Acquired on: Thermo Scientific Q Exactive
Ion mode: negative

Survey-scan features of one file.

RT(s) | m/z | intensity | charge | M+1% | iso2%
521 | 278.000 | 9.0e4 | - | - | -
521 | 154.012 | 5.3e4 | - | - | -
522 | 238.969 | 4.5e4 | - | - | -
522 | 238.990 | 4.2e4 | - | - | -
523 | 236.015 | 7.1e4 | - | - | -
523 | 140.964 | 1.4e5 | - | - | -
523 | 135.045 | 1.1e5 | - | - | -
523 | 105.019 | 5.8e4 | - | - | -
525 | 148.906 | 1.3e5 | - | - | -
525 | 148.952 | 5.4e4 | - | - | -
526 | 386.033 | 9.0e4 | - | - | -
526 | 225.994 | 4.8e4 | - | - | -
526 | 207.945 | 9.7e4 | - | - | -
527 | 119.077 | 2.9e5 | - | - | -
527 | 204.970 | 1.3e5 | - | - | -
527 | 148.952 | 6.4e4 | - | - | -
529 | 143.991 | 3.1e5 | - | - | -
529 | 246.981 | 9.4e4 | - | - | -
529 | 316.979 | 4.7e4 | - | - | -
529 | 145.971 | 6.6e4 | - | - | -
529 | 183.984 | 4.7e4 | - | - | -
530 | 162.960 | 1.1e5 | - | - | -
530 | 148.970 | 4.2e4 | - | - | -
530 | 148.906 | 1.3e5 | - | - | -
530 | 101.981 | 9.4e4 | - | - | -
530 | 188.939 | 6.9e4 | - | - | -
530 | 228.932 | 5.8e4 | - | - | -
530 | 247.093 | 4.7e4 | - | - | -
530 | 252.930 | 4.4e4 | - | - | -
531 | 141.071 | 1.5e5 | - | - | -
531 | 106.024 | 7.9e4 | - | - | -
531 | 175.036 | 4.2e4 | - | - | -
532 | 181.009 | 1.8e5 | - | - | -
533 | 141.071 | 1.4e5 | - | - | -
533 | 105.955 | 1.1e5 | - | - | -
533 | 404.057 | 7.0e4 | - | - | -
533 | 249.956 | 4.7e4 | - | - | -
533 | 403.555 | 2.9e5 | - | - | -
533 | 201.025 | 1.8e5 | - | - | -
533 | 326.097 | 9.2e4 | - | - | -
